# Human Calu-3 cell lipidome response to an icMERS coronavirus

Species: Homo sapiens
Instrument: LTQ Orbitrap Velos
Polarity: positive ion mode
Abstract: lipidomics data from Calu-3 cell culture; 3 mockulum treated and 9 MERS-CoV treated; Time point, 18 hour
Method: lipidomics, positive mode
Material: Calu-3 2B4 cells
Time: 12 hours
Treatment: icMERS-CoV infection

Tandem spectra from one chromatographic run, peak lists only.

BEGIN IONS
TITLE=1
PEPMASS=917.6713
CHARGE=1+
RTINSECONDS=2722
133.0097 54
145.9190 58
152.1247 69
265.1156 57
349.9786 46
349.9998 48
358.0237 62
365.2754 63
385.7173 59
469.3280 677
470.3313 999
471.3346 619
726.3949 54
END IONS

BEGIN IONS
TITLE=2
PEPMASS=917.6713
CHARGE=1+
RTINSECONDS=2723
469.3738 567
470.3765 999
471.3692 544
899.5047 18
END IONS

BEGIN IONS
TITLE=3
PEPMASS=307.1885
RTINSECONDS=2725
57.0112 20
71.0280 80
85.0259 221
99.0245 86
141.0482 216
148.9286 999
153.0859 11
166.9713 370
247.1796 21
249.2688 10
250.2213 14
251.0970 29
289.1557 244
290.2468 18
END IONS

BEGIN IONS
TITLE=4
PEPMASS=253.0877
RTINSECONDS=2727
83.0747 51
99.0311 40
135.1080 30
137.0623 41
138.1686 124
151.1885 59
167.0208 41
169.0357 95
177.1712 67
178.1981 40
179.1093 64
191.1201 39
193.0212 560
195.0007 923
196.1672 241
197.1221 78
207.2390 150
211.0268 657
217.1901 172
234.1895 47
235.2434 999
236.2100 230
END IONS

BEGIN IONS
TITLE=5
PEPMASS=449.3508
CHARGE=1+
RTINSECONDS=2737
83.0697 39
85.0763 381
86.0535 200
99.0202 330
100.0226 159
101.0513 37
109.0945 30
141.0461 999
142.0825 767
143.0640 208
148.9509 69
149.9803 51
151.0937 40
289.1393 362
290.1710 629
291.1512 678
307.2237 117
308.2010 482
309.2017 548
383.4492 36
430.4532 84
431.4439 375
END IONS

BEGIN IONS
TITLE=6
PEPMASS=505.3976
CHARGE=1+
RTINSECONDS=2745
96.9124 34
125.1002 54
219.0235 61
231.2885 72
234.1791 85
235.0050 38
245.0951 134
254.2595 58
263.2151 74
291.1652 50
383.4114 60
433.4716 36
445.4272 72
447.3715 147
449.7687 46
459.4039 179
461.4586 73
469.2572 97
487.5308 999
488.3950 192
489.5916 59
496.9477 209
END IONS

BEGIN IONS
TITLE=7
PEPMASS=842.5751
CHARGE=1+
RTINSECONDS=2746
184.0475 192
395.2811 151
449.4662 181
463.4127 313
487.3358 543
500.5886 194
512.3173 134
518.5648 316
529.1146 194
574.7426 140
593.0980 143
657.7794 999
662.5593 143
680.6208 220
755.6911 164
757.6695 363
781.8847 176
782.7626 613
784.5056 174
808.3520 235
824.6729 533
825.6979 418
END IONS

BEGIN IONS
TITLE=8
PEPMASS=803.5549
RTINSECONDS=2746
184.0730 87
219.1741 999
220.1775 756
221.1803 168
END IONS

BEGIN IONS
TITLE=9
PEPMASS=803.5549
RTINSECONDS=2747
203.0633 70
204.0736 55
205.0980 12
219.1033 999
220.0990 827
221.0813 200
505.2267 14
560.4688 13
561.3046 23
562.3095 27
674.3807 17
728.9237 12
729.6315 41
730.4675 92
784.6202 23
785.7284 127
786.5165 305
END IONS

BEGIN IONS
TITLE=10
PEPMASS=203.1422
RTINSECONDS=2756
67.0368 36
73.0583 46
83.0360 57
93.0223 54
95.0829 41
109.1258 65
135.1804 137
139.0400 66
142.1287 142
143.1259 220
147.1826 163
150.0463 122
156.9478 55
159.1644 103
161.1395 999
162.0085 40
165.0263 135
167.1968 42
175.1343 688
185.1422 823
193.1915 75
193.8753 62
END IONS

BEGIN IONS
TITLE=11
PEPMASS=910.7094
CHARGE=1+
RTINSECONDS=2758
282.9820 323
284.1392 90
285.0615 131
473.1976 136
474.2646 381
475.2404 77
628.8075 115
647.6810 63
648.6496 646
649.7171 575
650.7202 999
651.6987 62
692.4255 518
693.6161 68
700.6113 59
825.7215 59
826.6021 104
847.6223 63
850.4571 164
851.4575 96
867.7765 60
892.9224 202
END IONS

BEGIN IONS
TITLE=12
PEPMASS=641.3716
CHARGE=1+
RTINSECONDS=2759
195.0247 369
263.0420 39
267.2855 36
315.2894 64
386.0704 60
437.4521 53
442.4480 45
447.1420 36
469.5025 146
511.3616 60
517.4854 999
525.5123 45
540.7249 173
553.3472 84
567.7607 80
581.3879 124
583.5836 92
585.4960 69
590.4313 44
595.8475 78
623.5790 609
624.6273 564
END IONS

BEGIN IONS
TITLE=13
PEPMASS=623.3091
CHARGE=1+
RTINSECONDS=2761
249.2611 54
267.2155 710
322.0074 489
336.2540 15
377.3372 13
491.4520 16
510.4870 19
511.3589 51
535.4411 18
547.4580 15
548.8680 21
563.0828 41
563.7675 34
565.5959 43
566.5876 51
567.3972 144
587.7639 20
588.5715 17
604.0203 38
604.8267 90
605.6176 301
606.3596 999
END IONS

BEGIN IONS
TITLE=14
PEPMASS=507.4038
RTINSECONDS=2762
225.1252 29
253.0395 48
289.2305 24
305.1814 36
309.3791 38
409.3268 65
419.2939 51
433.4401 28
437.4733 31
445.5307 29
447.4129 174
448.4030 41
449.4653 51
450.0871 67
451.2867 29
471.4505 94
475.5192 30
477.3259 49
488.5248 58
489.4689 999
490.4548 253
491.3459 38
END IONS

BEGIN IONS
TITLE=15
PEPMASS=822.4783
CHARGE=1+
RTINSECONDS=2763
183.9962 136
339.3196 109
386.3254 162
458.4282 84
459.3091 394
460.3391 292
483.2889 319
484.3006 580
486.5211 92
525.3467 131
586.3802 93
604.3641 999
623.6707 381
637.7027 85
639.5836 81
724.6375 142
734.5715 162
762.0212 83
762.8716 182
763.6969 349
766.4936 85
804.5912 620
END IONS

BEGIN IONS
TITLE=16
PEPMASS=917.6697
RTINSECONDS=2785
469.3888 555
470.3654 999
471.3525 554
END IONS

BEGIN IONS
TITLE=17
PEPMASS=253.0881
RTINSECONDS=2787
59.0758 397
109.0665 28
111.0670 27
123.1336 48
138.0602 104
139.1026 26
141.1395 41
147.1027 26
169.0171 63
177.1226 56
178.1835 54
181.1506 28
193.0371 370
195.0230 857
196.2350 198
197.1693 48
207.2332 73
211.0388 515
217.1937 70
234.2698 39
235.2008 999
236.3005 124
END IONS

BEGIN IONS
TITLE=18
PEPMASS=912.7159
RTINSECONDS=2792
340.4155 88
369.3632 93
370.3422 96
651.7696 106
652.5760 999
653.3373 126
726.5756 357
727.6540 103
792.5805 89
793.5608 97
800.7642 69
811.5536 104
825.6685 99
827.5701 188
828.5366 314
839.8651 87
854.5664 154
862.5355 75
882.4969 89
891.5636 86
894.7360 421
895.7110 121
END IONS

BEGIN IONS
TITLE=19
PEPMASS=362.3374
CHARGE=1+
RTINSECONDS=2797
109.1227 94
123.1371 137
152.0446 75
157.1563 94
193.1859 113
199.1107 101
236.8621 72
264.1642 216
272.2677 79
277.1462 74
281.1781 84
292.0701 70
297.6879 108
306.2228 147
307.2252 319
320.2729 226
326.3373 98
327.1953 84
344.3117 999
345.3590 394
353.1505 120
356.3373 212
END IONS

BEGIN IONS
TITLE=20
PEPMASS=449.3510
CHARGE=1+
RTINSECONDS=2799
85.0301 328
86.0490 165
99.0285 269
100.0149 146
141.0455 850
142.0310 713
143.0753 145
148.9022 72
149.9226 57
150.9290 41
289.1460 451
290.1632 999
291.1365 986
307.1570 81
308.1687 212
309.1801 284
337.3304 23
389.2100 27
391.4375 96
393.1833 29
413.4853 37
431.4281 329
END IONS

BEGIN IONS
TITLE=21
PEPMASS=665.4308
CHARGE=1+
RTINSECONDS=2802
146.9816 73
184.0729 42
207.0731 24
217.0171 33
263.9459 19
333.7419 19
383.1440 46
421.0292 20
423.1719 100
439.2027 104
441.1795 84
479.2335 486
495.2660 47
496.2673 43
497.2422 336
535.2959 647
540.4768 30
541.4797 95
553.3057 66
591.3582 700
628.2632 19
647.4213 999
END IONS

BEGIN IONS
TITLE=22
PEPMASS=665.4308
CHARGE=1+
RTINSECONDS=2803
471.3697 10
540.6244 11
541.6113 31
553.3790 35
591.4464 125
608.7862 19
609.4531 343
647.4907 999
648.4467 18
END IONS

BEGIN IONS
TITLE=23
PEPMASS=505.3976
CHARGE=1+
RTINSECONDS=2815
183.0470 62
187.0265 70
237.1863 58
287.3426 61
347.3299 55
388.4362 52
393.4495 120
394.3537 72
399.2427 51
406.1796 79
421.4310 158
426.2790 62
434.4408 60
441.4317 157
445.4700 82
447.5216 394
449.4484 201
469.5012 153
487.4439 999
488.3555 195
494.0636 116
496.9227 193
END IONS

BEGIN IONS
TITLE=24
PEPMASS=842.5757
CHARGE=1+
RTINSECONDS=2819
184.0479 108
198.9438 111
393.2409 240
463.3201 364
487.3268 538
500.6821 233
513.5357 101
518.7086 173
643.6853 158
657.7325 499
662.7139 161
683.8987 168
726.6829 194
741.5757 999
744.5849 145
757.6845 177
768.6158 181
782.7250 247
783.6093 333
799.4905 215
824.6810 471
825.6560 445
END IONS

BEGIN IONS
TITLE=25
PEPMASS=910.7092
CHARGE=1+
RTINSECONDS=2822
626.3523 172
648.6359 178
649.7740 423
650.6460 999
651.5292 227
654.3757 214
711.7936 188
723.6360 330
726.6347 673
793.5844 428
794.6428 198
823.8047 162
825.7003 211
826.7582 266
840.6411 192
851.6742 540
852.9481 320
858.7791 204
880.6318 246
892.8726 824
893.7692 291
901.2714 161
END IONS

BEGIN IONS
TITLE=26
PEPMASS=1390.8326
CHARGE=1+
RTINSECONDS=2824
513.4052 304
538.6093 420
542.3298 433
578.3502 272
694.6796 344
706.5812 849
869.4456 364
874.7677 439
876.2661 292
906.8538 289
944.6931 594
1095.7859 334
1124.2295 647
1138.0563 727
1216.7820 266
1222.1892 999
1246.9462 329
1294.7482 307
1320.8848 686
1363.8807 313
1372.8611 613
1375.2527 910
END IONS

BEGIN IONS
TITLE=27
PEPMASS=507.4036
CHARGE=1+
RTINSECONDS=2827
213.2235 23
225.1437 31
243.0120 22
251.0671 33
255.2570 39
271.2432 29
409.4106 34
433.4615 47
443.5353 24
447.3737 118
448.3343 41
449.3956 42
450.3525 83
451.4816 41
462.4672 63
471.5390 134
472.3862 28
488.5926 115
489.5342 999
490.5269 118
496.4362 21
498.3619 29
END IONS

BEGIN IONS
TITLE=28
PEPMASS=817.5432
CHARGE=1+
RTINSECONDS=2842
184.0024 20
198.8859 41
203.0560 82
219.0961 999
470.2178 52
526.2631 149
535.4626 41
537.3376 14
576.3649 207
632.2341 215
686.8666 18
688.3733 504
693.6414 17
742.6569 18
743.6802 157
744.4609 704
754.7626 17
757.6347 24
758.5337 17
772.7185 24
799.6227 73
800.6700 60
END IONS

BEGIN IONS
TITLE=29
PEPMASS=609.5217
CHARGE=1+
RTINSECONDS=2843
141.0401 91
155.0820 56
197.1379 59
225.1661 132
263.3004 171
281.3112 431
293.1868 101
353.2901 90
355.1000 999
369.3078 80
371.1747 83
419.2361 56
533.6598 58
548.3929 66
549.5121 173
550.4867 108
551.5579 163
553.4518 87
573.5544 67
577.3010 77
591.6059 625
592.4971 420
END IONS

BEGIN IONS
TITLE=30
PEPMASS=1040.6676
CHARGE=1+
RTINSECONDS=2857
536.6063 290
554.4272 48
565.3876 15
592.3176 25
667.0577 24
698.7189 38
831.5354 44
842.6530 13
860.7146 116
878.6958 127
929.4954 29
939.5441 16
947.0234 15
955.3624 76
956.0067 25
964.7694 20
968.5121 25
974.7143 18
980.8197 35
987.9733 13
1022.6929 999
1023.7250 22
END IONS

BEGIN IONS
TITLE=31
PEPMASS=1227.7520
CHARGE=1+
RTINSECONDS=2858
600.1915 136
652.6913 199
697.4009 183
705.2752 137
787.6478 155
844.6788 916
866.5350 482
886.5494 194
921.5115 164
968.8555 307
999.5140 155
1024.9215 187
1065.7382 476
1084.5946 212
1099.5106 137
1100.1801 283
1144.1250 280
1171.0214 289
1184.8660 276
1191.6466 174
1204.3123 155
1209.9646 999
END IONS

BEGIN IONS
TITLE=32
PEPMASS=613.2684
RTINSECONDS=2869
137.0282 10
221.1779 20
238.2599 13
239.1883 611
269.2191 20
327.3056 330
340.0126 315
594.4677 42
596.1716 999
END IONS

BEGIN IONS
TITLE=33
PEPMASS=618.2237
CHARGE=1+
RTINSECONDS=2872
371.3003 65
447.4668 57
467.4752 68
477.1748 82
505.4275 82
556.5476 65
557.5712 104
558.4178 115
559.5152 140
560.4772 122
564.6309 66
571.9669 78
574.5638 65
576.4035 75
577.1769 64
581.5644 113
582.7151 87
583.4885 146
585.5216 75
599.5793 959
600.5277 999
601.4705 174
END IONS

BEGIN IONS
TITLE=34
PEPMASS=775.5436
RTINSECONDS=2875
93.0698 23
95.0854 26
98.9835 26
104.9695 20
113.0900 20
124.9998 28
131.0862 28
155.0092 22
184.0731 999
185.0767 135
205.8699 20
210.8851 23
339.2892 111
384.2605 51
390.3959 20
392.1374 25
477.0929 21
531.6395 24
561.0315 23
597.0694 22
628.4599 21
732.5544 20
END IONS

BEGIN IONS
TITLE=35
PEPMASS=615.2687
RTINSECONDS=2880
137.0825 17
165.1880 20
221.2743 20
239.1469 366
240.2004 118
241.2676 106
253.1822 14
269.3152 21
327.3973 200
328.2924 211
339.9902 77
341.1005 60
342.0305 160
358.3645 16
359.3336 13
502.5935 14
516.4267 16
557.5573 22
597.1050 151
598.2496 999
606.1561 14
607.0620 14
END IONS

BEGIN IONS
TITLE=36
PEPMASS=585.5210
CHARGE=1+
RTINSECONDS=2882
157.0277 40
171.0322 55
199.0555 61
201.1993 36
203.0594 157
237.0872 44
238.0350 41
239.0883 52
269.1898 488
271.3222 63
281.2259 154
287.2631 101
299.3289 41
343.3415 55
353.4231 46
395.4543 38
473.3903 100
529.3943 999
536.1965 319
566.9198 62
567.6316 163
568.5808 88
END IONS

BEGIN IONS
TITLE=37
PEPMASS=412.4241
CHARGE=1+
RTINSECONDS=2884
95.0852 84
171.0052 59
189.0160 201
217.0137 63
218.0224 105
272.7885 66
300.3249 590
301.1407 999
346.0859 60
382.2246 56
394.4018 245
404.3640 55
END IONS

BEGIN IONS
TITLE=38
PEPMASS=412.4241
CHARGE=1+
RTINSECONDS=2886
123.0540 42
167.1668 47
217.0650 134
218.1316 91
282.3341 54
296.3085 65
300.3400 415
301.1468 359
310.3224 57
324.2662 97
325.2675 62
342.3640 139
352.4231 142
356.3734 52
370.3130 91
371.2663 48
376.3838 73
377.4655 83
383.7444 40
394.4064 999
395.3972 404
396.3104 49
END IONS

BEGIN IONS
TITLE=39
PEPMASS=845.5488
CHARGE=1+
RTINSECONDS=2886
120.9661 223
184.0729 263
195.0038 90
240.1726 66
261.0346 102
269.2263 229
283.0171 130
287.2356 104
317.2959 83
330.3460 72
341.3047 444
381.3013 65
385.2730 206
407.2560 292
461.2602 171
505.2319 999
507.2542 100
521.3538 77
585.5309 121
606.8655 76
633.1960 83
821.2479 64
END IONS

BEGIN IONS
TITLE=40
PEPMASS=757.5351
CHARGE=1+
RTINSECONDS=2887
124.9999 22
155.0102 48
184.0731 999
185.0768 332
186.0776 246
187.0817 23
195.0016 12
265.2518 11
339.2890 53
END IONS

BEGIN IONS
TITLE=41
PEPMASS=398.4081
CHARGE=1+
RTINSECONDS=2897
199.0839 70
268.3371 64
282.3433 34
296.3312 33
299.0883 474
306.1127 33
309.3170 50
310.2762 116
325.2645 39
328.3955 246
338.2138 94
339.2112 51
340.2659 46
352.2435 98
354.2842 62
362.2957 46
363.4386 52
364.4356 34
368.4284 52
370.4180 894
380.3797 999
381.3318 321
END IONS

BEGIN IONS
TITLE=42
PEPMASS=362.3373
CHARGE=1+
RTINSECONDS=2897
138.0924 13
142.9030 12
179.9282 11
191.0065 15
290.2351 13
344.3276 13
350.3307 11
362.3388 999
END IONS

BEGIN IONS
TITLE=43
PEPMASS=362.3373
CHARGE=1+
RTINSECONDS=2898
91.0110 56
120.1145 54
137.9810 82
179.1270 50
204.1227 39
270.2139 137
277.2584 64
281.0119 83
287.1727 64
288.3058 53
302.3006 118
303.0939 44
306.2347 66
312.2507 37
318.3081 71
320.3020 50
326.2468 55
327.3404 47
343.3182 201
344.3009 999
345.3137 141
359.2989 52
END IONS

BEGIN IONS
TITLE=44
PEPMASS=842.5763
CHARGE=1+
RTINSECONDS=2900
184.0238 79
485.4166 63
503.3021 47
577.3787 83
647.7701 42
657.1515 83
657.7755 108
659.3813 55
741.5977 179
754.6996 54
758.8205 44
768.4203 999
769.0377 44
782.7125 103
783.5156 162
784.7878 80
797.9264 49
807.7122 63
808.5888 106
824.0538 57
824.7227 611
825.6285 97
END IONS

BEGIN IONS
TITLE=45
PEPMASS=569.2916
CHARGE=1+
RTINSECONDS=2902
345.0431 11
401.1061 182
457.1686 999
513.2311 152
END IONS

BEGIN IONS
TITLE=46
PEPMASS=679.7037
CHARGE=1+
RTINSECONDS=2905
124.9996 28
184.0731 999
185.0767 175
340.3569 452
511.2616 18
END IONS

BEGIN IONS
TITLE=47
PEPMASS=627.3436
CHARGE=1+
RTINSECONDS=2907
203.2305 91
215.1332 93
265.2646 129
271.2682 93
314.9744 631
339.2627 999
340.2796 260
341.3187 702
343.4067 172
345.2812 213
371.3472 114
451.0205 126
540.9406 90
553.4939 101
566.8468 110
567.5591 128
569.4394 124
585.1084 158
591.6484 104
608.7783 446
609.5688 662
610.5051 212
END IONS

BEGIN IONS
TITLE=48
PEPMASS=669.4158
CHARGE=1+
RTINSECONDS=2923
295.3236 136
339.8251 109
402.3197 52
403.4301 67
439.2992 67
475.1126 51
511.4418 50
536.5968 51
544.5703 59
571.5317 53
579.7117 71
589.6905 70
593.6684 80
595.0331 61
609.4794 152
611.4491 635
612.9655 61
613.6133 65
632.7696 52
633.6490 111
651.6130 999
652.6123 137
END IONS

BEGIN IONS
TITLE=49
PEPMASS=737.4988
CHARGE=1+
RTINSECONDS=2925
95.1051 18
109.1019 15
114.9282 17
121.1007 23
124.9990 20
129.0542 18
149.1324 18
155.0103 110
168.0101 16
184.0732 999
185.0772 56
186.0775 28
211.0359 69
267.9749 17
314.9119 15
421.3194 20
481.7211 15
508.1733 17
554.5021 18
555.3157 16
555.4335 19
623.3903 21
END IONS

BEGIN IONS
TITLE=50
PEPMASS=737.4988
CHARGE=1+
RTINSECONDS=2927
183.9605 497
185.0219 148
378.2828 122
468.2891 53
481.5402 48
482.4594 999
483.4512 671
595.6406 85
596.6198 247
620.7194 56
639.5369 248
661.5942 65
663.4726 53
675.0804 52
677.6558 261
678.5338 273
679.5950 237
683.7073 64
691.5340 61
701.7260 75
719.1432 365
719.8890 483
END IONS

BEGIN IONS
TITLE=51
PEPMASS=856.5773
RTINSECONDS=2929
184.0020 999
185.0087 188
186.0011 56
477.4332 42
492.3870 25
494.3782 30
526.5730 33
577.5049 36
578.5270 33
657.8767 32
671.6452 68
726.7198 35
768.8451 52
769.7202 130
795.8615 35
796.7023 108
797.7977 73
798.6542 56
800.7363 30
818.7061 23
838.5396 223
839.6008 120
END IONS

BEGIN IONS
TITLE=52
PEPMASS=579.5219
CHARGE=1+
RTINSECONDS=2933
123.0044 75
134.9942 105
137.0568 79
149.0678 100
151.0598 85
163.0562 65
165.1123 103
221.1765 74
239.2039 545
240.1987 409
247.2166 188
248.2367 190
265.2436 999
266.2351 993
267.2968 116
321.2894 236
322.3176 305
323.3131 59
504.5579 274
505.5359 87
522.5961 71
561.5876 125
END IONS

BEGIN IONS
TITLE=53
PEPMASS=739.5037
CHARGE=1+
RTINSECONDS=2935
154.9319 197
183.9610 100
191.0760 54
210.9168 195
247.1882 220
265.1517 668
285.2200 133
303.2695 399
321.1949 192
401.2277 266
419.2173 290
457.2521 215
475.3576 339
529.5945 114
598.5702 57
603.5498 999
679.4409 578
680.4760 98
681.5709 127
720.9373 52
721.5682 156
722.5189 63
END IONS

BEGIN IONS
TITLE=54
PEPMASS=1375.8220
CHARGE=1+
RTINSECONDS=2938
522.6309 82
588.9268 69
595.1724 124
610.0771 148
781.6133 203
782.7594 92
865.5248 94
979.8207 63
1037.6506 44
1077.9630 119
1091.8110 65
1211.4395 231
1213.7131 374
1290.8706 226
1315.8408 119
1333.0902 300
1340.4669 133
1357.3136 49
1358.2448 999
END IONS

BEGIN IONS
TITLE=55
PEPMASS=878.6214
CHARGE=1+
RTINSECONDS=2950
184.0113 17
535.1107 11
536.5204 339
554.5315 41
577.7231 26
579.4543 20
618.6263 16
695.5649 16
698.6035 26
716.7753 20
725.1307 13
777.5638 15
791.6072 22
802.6738 13
804.6384 18
818.2622 22
819.5679 108
820.7334 27
842.8516 19
843.9727 13
860.7042 999
861.7502 55
END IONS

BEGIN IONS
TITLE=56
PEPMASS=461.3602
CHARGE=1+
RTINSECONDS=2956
83.1031 50
85.0463 418
97.1128 18
99.0558 452
113.0582 132
141.0645 901
148.9471 163
155.0736 815
166.9651 28
286.8335 23
289.2101 986
303.1569 999
307.1949 457
321.2432 361
443.4361 65
END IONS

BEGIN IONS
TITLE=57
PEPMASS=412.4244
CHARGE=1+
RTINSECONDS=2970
209.1483 11
217.0293 31
218.0745 30
269.1913 10
270.3170 24
301.2561 164
313.3069 11
325.3212 12
349.3307 10
351.4340 34
352.3543 50
354.2982 20
355.2153 19
370.3157 14
377.2760 21
394.4753 999
395.3934 154
END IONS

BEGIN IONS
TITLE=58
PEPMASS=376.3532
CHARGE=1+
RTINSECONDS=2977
122.1174 151
138.1463 106
152.0945 98
165.2023 110
235.2503 78
255.2984 84
264.2323 86
271.3135 69
290.3545 112
292.3347 95
293.1682 134
302.3183 87
313.3545 90
316.2839 401
317.2635 105
318.3534 238
319.2694 95
320.2764 265
335.0046 83
341.3971 277
347.8229 160
359.3676 999
END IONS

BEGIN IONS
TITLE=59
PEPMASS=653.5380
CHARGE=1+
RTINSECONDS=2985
143.0697 160
145.1390 148
173.1428 178
184.0762 137
185.1714 134
199.1907 198
212.1726 155
213.1642 164
265.2734 173
339.3774 134
341.3680 493
342.3681 999
343.3843 520
367.4281 153
368.4252 133
369.3195 212
371.4079 223
387.4672 157
595.6465 203
597.4337 366
635.7468 675
636.5826 367
END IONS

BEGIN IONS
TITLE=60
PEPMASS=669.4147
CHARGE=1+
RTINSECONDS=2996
250.2273 123
251.2738 30
295.2230 28
443.4521 29
475.4957 51
488.5674 127
489.5734 152
491.7191 28
506.5844 70
507.6859 37
544.5973 32
545.5961 42
573.2097 30
609.3729 64
611.4172 999
613.2961 27
625.7490 33
633.7501 28
637.3861 28
650.5259 56
651.6707 393
652.5303 62
END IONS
